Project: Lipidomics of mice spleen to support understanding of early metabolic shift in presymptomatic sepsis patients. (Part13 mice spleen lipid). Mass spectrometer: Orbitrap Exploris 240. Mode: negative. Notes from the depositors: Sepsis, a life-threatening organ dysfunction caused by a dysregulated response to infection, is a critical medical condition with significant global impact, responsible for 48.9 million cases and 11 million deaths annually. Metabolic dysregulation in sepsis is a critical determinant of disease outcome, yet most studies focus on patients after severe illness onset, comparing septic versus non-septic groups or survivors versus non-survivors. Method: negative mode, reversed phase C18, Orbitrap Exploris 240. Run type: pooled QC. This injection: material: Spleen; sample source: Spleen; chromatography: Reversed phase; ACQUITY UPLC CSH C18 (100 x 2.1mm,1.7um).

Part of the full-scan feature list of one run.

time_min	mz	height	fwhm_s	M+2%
2.94	1270.229	4.3e5	7	-
2.94	757.039	3.8e5	5	-
2.94	227.495	3.3e5	5	-
2.94	1279.222	3.2e5	10	-
2.95	1294.276	1.6e6	7	-
2.95	315.057	9.0e5	6	-
2.95	755.041	8.8e5	6	-
2.95	859.007	8.7e5	7	-
2.95	582.140	8.4e5	4	-
2.95	753.043	6.2e5	6	-
2.95	201.071	5.8e5	5	-
2.95	846.980	4.0e5	8	-
2.96	1308.202	2.0e6	8	-
2.96	581.140	1.3e6	4	-
2.96	858.008	9.2e5	8	-
2.96	855.010	8.3e5	8	-
2.96	650.126	4.1e5	8	-
2.97	1314.198	5.2e5	9	-
2.97	1271.231	4.4e5	8	-
2.97	697.127	4.4e5	10	-
2.98	655.068	1.9e6	6	60
2.99	748.043	9.6e5	16	-
2.99	804.059	4.6e5	10	-
3.00	796.028	3.3e5	9	-
3.01	991.418	5.4e5	3	-
3.01	1258.174	2.8e5	3	-
3.03	791.123	1.2e6	4	70
3.03	631.078	7.8e5	4	61
3.03	935.357	5.9e5	5	64
3.03	473.269	2.7e5	3	-
3.04	505.051	2.3e6	5	26
3.04	431.032	9.8e5	4	16
3.04	299.026	9.5e5	5	-
3.04	374.045	5.8e5	5	-
3.04	964.310	5.0e5	5	50
3.04	954.282	4.8e5	5	93
3.04	482.165	4.2e5	3	-
3.04	740.023	4.0e5	8	36
3.04	375.042	3.2e5	5	-
3.04	567.088	2.6e5	4	-
3.05	644.105	4.4e5	5	-
3.06	799.144	2.9e5	5	36
3.10	651.103	1.4e6	3	34
3.10	1310.200	4.1e5	4	-
3.10	256.955	3.7e5	6	-
3.10	1289.277	3.3e5	3	99
3.10	1308.204	3.2e5	3	-
3.10	829.134	2.6e5	3	67
3.11	861.086	5.5e5	2	-
3.11	713.068	5.3e5	8	-
3.11	729.995	5.1e5	7	65
3.11	670.028	4.8e5	3	68
3.11	785.091	4.8e5	5	-
3.11	210.950	4.1e5	5	-
3.11	658.097	3.7e5	3	-
3.11	880.011	3.5e5	2	-
3.11	680.057	3.1e5	3	-
3.12	709.095	7.1e5	4	-
3.12	859.113	5.1e5	3	-
3.12	571.112	5.0e5	3	65
3.12	860.114	4.7e5	2	-
3.12	484.163	4.4e5	3	-
3.12	808.113	3.3e5	2	-
3.12	781.095	3.2e5	3	-
3.12	493.242	3.0e5	5	-
3.12	809.115	2.7e5	3	-
3.12	783.093	2.6e5	2	-
3.13	224.027	9.7e5	8	-
3.13	225.025	8.9e5	5	-
3.13	701.074	6.8e5	3	36
3.13	482.166	6.7e5	3	-
3.13	506.052	5.0e5	6	-
3.13	492.195	3.0e5	6	-
3.13	523.061	2.8e5	6	-
3.13	975.448	2.8e5	6	46
3.14	473.270	2.5e6	6	-
3.14	298.047	6.9e5	7	-
3.14	299.043	4.7e5	7	-
3.14	445.275	3.9e5	6	-
3.14	772.453	2.7e5	3	-
3.15	717.105	2.3e6	5	53
3.15	421.226	1.5e6	5	-
3.15	297.153	9.0e5	5	-
3.15	277.184	5.4e5	3	-
3.15	579.070	3.8e5	6	-
3.15	225.008	3.6e5	6	-
3.15	288.937	3.1e5	7	-
3.15	700.168	2.6e5	5	-
3.16	325.184	2.2e6	4	5
3.16	311.169	2.2e6	4	-
3.16	393.277	1.9e6	3	29
3.16	339.200	1.2e6	4	-
3.16	808.573	8.2e5	4	-
3.16	821.115	7.8e5	5	61
3.16	791.583	6.3e5	3	-
3.16	265.148	5.8e5	4	-
3.16	403.306	5.1e5	4	-
3.16	291.200	4.7e5	4	-
3.16	803.105	4.2e5	4	68
3.16	502.223	4.1e5	5	-
3.16	323.885	3.7e5	13	-
3.16	293.179	3.7e5	4	-
3.16	507.050	3.6e5	6	-
3.16	843.490	3.5e5	3	-
3.16	305.215	2.9e5	4	-
3.16	309.174	2.8e5	4	-
3.17	731.066	2.5e6	5	57
3.17	625.166	7.3e5	3	33
3.17	447.063	6.7e5	6	26
3.17	417.071	4.0e5	3	-
3.17	632.181	2.9e5	5	-
3.17	301.023	2.9e5	5	-
3.18	299.026	2.4e6	5	-
3.18	371.066	2.2e6	6	15
3.18	300.026	5.1e5	5	-
3.18	581.048	4.9e5	5	-
3.18	777.071	4.1e5	4	60
3.18	431.032	4.0e5	8	-
3.18	339.857	2.6e5	6	-
3.20	206.973	2.2e6	13	-
3.20	669.120	8.2e5	4	-
3.20	519.104	7.9e5	5	-
3.20	357.014	4.9e5	10	-
3.20	221.025	3.6e5	5	-
3.20	881.083	3.5e5	5	65
3.20	582.049	3.5e5	5	-
3.20	816.022	3.2e5	3	58
3.20	282.995	2.7e5	6	-
3.21	785.092	1.2e6	3	47
3.21	709.097	1.1e6	3	-
3.21	482.165	1.0e6	3	58
3.21	631.078	6.9e5	3	60
3.21	520.139	3.8e5	3	-
3.21	518.142	3.8e5	3	-
3.21	734.097	3.6e5	3	-
3.21	707.075	3.1e5	3	-
3.22	757.075	1.5e6	3	-
3.22	755.077	8.4e5	3	-
3.23	684.060	7.8e5	5	-
3.23	745.047	6.3e5	3	-
3.23	255.770	3.1e5	10	-
3.24	710.050	2.4e6	4	35
3.24	699.106	7.5e5	3	-
3.24	257.768	2.7e5	6	-
3.25	463.095	2.7e6	4	32
3.25	702.018	2.5e6	4	36
3.25	593.122	1.9e6	4	32
3.25	735.995	1.9e6	3	94
3.25	1278.184	9.7e5	3	-
3.25	589.070	7.9e5	4	-
3.25	700.107	5.6e5	4	-
3.25	201.071	5.5e5	5	-
3.25	639.128	5.2e5	3	-
3.25	637.130	4.5e5	5	-
3.25	1236.173	2.6e5	6	-
3.26	701.021	2.7e6	3	-
3.26	491.090	2.4e6	4	30
3.26	203.087	2.3e6	5	-
3.26	1201.191	1.8e6	5	59
3.26	1200.194	1.4e6	5	-
3.26	1276.188	1.1e6	3	-
3.26	739.991	1.0e6	3	-
3.26	729.098	9.1e5	3	-
3.26	628.028	8.4e5	4	-
3.26	590.071	5.5e5	3	-
3.26	783.989	4.9e5	5	-
3.26	772.958	4.6e5	5	-
3.26	635.131	4.5e5	5	-
3.26	606.140	3.6e5	5	-
3.26	253.773	3.4e5	6	-
3.27	625.031	1.7e6	5	65
3.27	446.125	1.2e6	4	-
3.27	203.074	1.0e6	5	-
3.27	446.044	1.0e6	3	-
3.27	635.059	9.1e5	5	76
3.27	730.039	8.5e5	5	-
3.27	623.109	8.1e5	5	71
3.27	773.959	6.3e5	5	-
3.27	678.062	6.3e5	5	-
3.27	770.960	4.2e5	5	-
3.27	635.030	4.2e5	3	-
3.27	771.962	3.8e5	3	-
3.27	1073.274	2.8e5	3	-
3.27	732.032	2.7e5	6	-
3.28	598.130	1.9e6	5	34
3.28	607.137	1.7e6	4	43
3.28	663.995	1.6e6	5	16
3.28	597.101	8.0e5	5	-
3.28	638.058	7.4e5	3	-
3.28	830.133	5.7e5	6	-
3.28	784.988	5.2e5	4	-
3.28	720.010	5.1e5	5	67
3.28	694.110	4.4e5	3	-
3.28	780.990	4.3e5	5	-
3.28	658.004	4.2e5	3	-
3.28	693.034	3.6e5	3	-
3.28	633.033	3.4e5	2	-
3.29	649.130	1.0e6	4	-
3.29	650.132	8.0e5	3	-
3.29	1198.205	7.5e5	5	-
3.29	668.033	7.4e5	5	-
3.29	829.134	6.7e5	4	-
3.29	669.033	5.6e5	4	-
3.29	848.058	4.8e5	6	-
3.30	745.116	1.0e6	5	74
3.30	645.131	5.3e5	3	-
3.30	298.047	3.3e5	5	-
3.31	734.018	1.2e6	6	103
3.31	655.067	5.6e5	4	47
3.31	882.008	3.1e5	3	-
3.31	699.049	2.6e5	3	-
3.32	746.046	1.5e6	5	39
3.32	738.015	5.7e5	4	-
3.32	756.074	5.2e5	5	-
3.32	861.085	4.4e5	5	-
3.34	731.066	2.6e6	4	53
3.34	937.086	9.5e5	4	69
3.34	956.009	5.3e5	4	96
3.34	256.955	4.1e5	9	-
3.34	947.978	3.6e5	3	-
3.34	884.112	3.3e5	4	70
3.34	729.121	3.1e5	5	-
3.34	657.161	2.8e5	3	-
3.34	966.038	2.8e5	4	72
3.34	945.981	2.8e5	4	-
3.35	641.107	1.6e6	4	38
3.35	821.115	1.2e6	5	60
3.35	935.108	7.6e5	5	-
3.35	757.075	6.7e5	4	50
3.35	803.105	5.8e5	5	68
3.35	859.088	2.9e5	4	-
3.36	785.092	1.9e6	3	-
3.36	797.961	9.8e5	3	41
3.36	805.992	8.7e5	3	85
3.36	697.108	8.2e5	4	-
3.36	795.963	7.8e5	3	-
3.36	707.076	6.3e5	3	73
3.36	833.073	5.6e5	3	53
3.36	734.097	4.5e5	3	59
3.36	816.021	3.5e5	3	58
3.37	787.066	2.7e6	3	48
3.37	681.081	7.3e5	3	42
3.41	632.004	4.5e5	3	44
3.41	875.137	3.3e5	3	67
3.41	320.886	3.0e5	9	-
3.42	640.036	8.8e5	3	56
3.42	630.007	5.4e5	3	-
3.42	650.065	4.5e5	3	-
3.43	744.047	2.5e6	3	-
3.43	754.076	1.7e6	3	-
3.43	536.135	5.7e5	4	-
3.43	699.049	3.4e5	2	-
3.44	1275.201	1.4e6	5	-
3.44	373.045	1.1e6	4	-
3.44	1274.200	9.8e5	5	-
3.44	645.130	5.7e5	3	-
3.44	1313.168	3.0e5	7	-
3.46	297.047	2.5e6	4	12
3.46	449.042	1.1e6	3	25
3.46	683.134	4.8e5	6	-
3.46	519.104	4.4e5	4	-
3.46	701.103	4.2e5	6	-
3.46	696.148	4.1e5	5	44
3.46	860.988	4.0e5	6	82
3.46	777.083	3.8e5	4	-
3.46	859.987	3.4e5	4	-
3.46	225.008	2.7e5	6	-
3.47	717.105	2.7e6	3	52
3.47	1224.272	2.7e6	3	66
3.47	639.127	2.3e6	4	-
3.47	589.070	2.2e6	4	36
3.47	743.139	2.0e6	3	48
3.47	1223.272	2.0e6	3	-
3.47	641.103	2.0e6	3	50
3.47	701.028	1.9e6	5	66
3.47	1115.211	1.9e6	3	90
3.47	203.087	1.7e6	4	-
3.47	1205.261	1.4e6	3	-
3.47	203.074	8.9e5	4	-
3.47	807.153	7.5e5	3	-
3.47	808.156	6.9e5	3	-
3.47	713.063	6.8e5	7	-
3.47	539.092	6.3e5	3	-
3.47	491.090	5.1e5	4	-
3.47	495.048	4.6e5	3	-
3.47	761.148	4.2e5	3	-
3.47	795.088	4.2e5	5	-
3.47	1231.257	4.2e5	3	59
3.47	850.956	4.2e5	3	65
3.47	201.071	4.1e5	3	-
3.47	670.117	4.0e5	7	-
3.47	849.956	3.7e5	7	-
3.47	762.151	3.5e5	3	-
3.47	447.064	3.4e5	4	-
3.47	761.002	3.4e5	5	-
3.47	760.005	3.1e5	4	-
3.47	796.008	3.1e5	5	-
3.47	858.988	2.7e5	4	-
3.48	739.992	2.3e6	6	24
3.48	595.097	1.9e6	3	49
3.48	714.056	7.2e5	4	-
3.48	1247.228	5.7e5	3	87
3.48	699.106	4.3e5	12	-
3.48	684.135	3.7e5	5	-
3.48	759.005	3.6e5	6	-
3.48	700.108	3.6e5	6	-
3.48	796.089	3.5e5	5	-
3.48	1260.152	2.9e5	5	-
3.49	712.067	4.1e5	8	-
3.49	769.030	3.8e5	5	-
3.49	806.038	3.0e5	4	-
3.49	1262.153	3.0e5	5	-
3.51	579.070	4.6e5	3	37
3.51	669.119	3.1e5	3	-
3.51	805.176	2.8e5	3	-
3.51	626.270	2.7e5	3	-
3.52	1337.154	5.5e5	3	83
3.52	1336.154	4.0e5	5	-
3.52	804.014	3.6e5	3	-
3.52	1285.237	3.0e5	3	-
3.52	875.138	2.7e5	3	-
3.53	785.092	2.8e6	4	57
3.53	759.987	2.2e6	3	84
3.53	795.964	1.1e6	3	106
3.53	770.016	1.1e6	3	57
3.53	734.096	1.1e6	3	43
3.53	711.066	7.9e5	8	-
3.53	1345.205	3.9e5	2	-
3.53	1396.119	3.6e5	3	-
3.54	799.959	6.0e5	3	26
3.54	731.064	5.5e5	5	64
3.54	759.076	5.0e5	3	71
3.55	891.079	4.6e5	5	61
3.55	910.003	4.0e5	5	101
3.56	920.033	3.1e5	5	63
3.57	489.111	9.4e5	3	26
3.57	695.130	7.2e5	4	42
3.57	714.056	5.9e5	3	77
3.57	821.116	4.4e5	5	54
3.57	724.083	3.7e5	4	41
3.59	700.002	2.0e6	4	64
3.59	689.974	1.2e6	4	102
3.59	744.047	1.1e6	5	-
3.59	710.031	9.7e5	4	36
3.59	727.121	9.1e5	5	-
3.59	653.081	6.6e5	4	45
3.59	693.969	5.0e5	4	16
3.59	735.020	3.7e5	11	-
3.59	703.994	2.9e5	3	-
3.60	746.044	8.0e5	3	-
3.60	773.107	5.2e5	4	53
3.60	736.017	5.0e5	7	-
3.60	935.106	3.7e5	5	74
3.62	634.002	3.1e5	4	-
3.63	206.973	2.0e6	13	-
3.63	640.036	1.3e6	4	64
3.63	630.007	9.4e5	4	95
3.63	650.065	6.0e5	4	28
3.63	210.950	5.7e5	13	-
3.63	593.117	4.7e5	7	36
3.64	221.025	3.0e5	24	-
3.64	219.845	2.8e5	11	-
3.65	804.014	7.1e5	5	78
3.65	787.088	4.4e5	5	-
3.65	814.039	3.4e5	7	42
3.65	493.242	3.1e5	24	-
3.65	793.985	2.8e5	5	102
3.66	256.955	4.8e5	13	-
3.67	341.049	2.6e5	13	-
3.71	830.096	1.1e6	3	-
3.72	613.131	4.2e5	2	-
3.73	521.081	2.6e6	7	35
3.73	611.132	9.1e5	7	-
3.73	579.070	8.8e5	3	-
3.73	242.943	4.0e5	44	-
3.74	709.169	2.1e6	4	-
3.74	731.066	2.0e6	5	80
3.74	746.167	1.6e6	6	-
3.74	865.502	1.5e6	4	-
3.74	433.103	1.5e6	4	-
3.74	317.072	1.3e6	4	-
3.74	773.068	1.2e6	9	-
3.74	821.115	7.4e5	5	-
3.74	201.071	7.2e5	5	-
3.74	299.026	6.9e5	6	-
3.74	243.053	6.2e5	4	-
3.74	867.128	4.6e5	8	-
3.75	299.043	2.6e6	4	-
3.75	507.121	2.5e6	5	29
3.75	1456.241	2.5e6	6	-
3.75	754.178	1.8e6	5	-
3.75	827.062	1.7e6	4	80
3.75	203.074	1.6e6	4	-
3.75	830.059	1.3e6	3	-
3.75	431.104	1.1e6	4	-
3.75	612.133	6.9e5	6	-
3.75	311.169	6.5e5	11	-
3.75	359.084	6.3e5	6	-
3.75	932.027	5.7e5	6	-
3.75	320.886	5.7e5	8	-
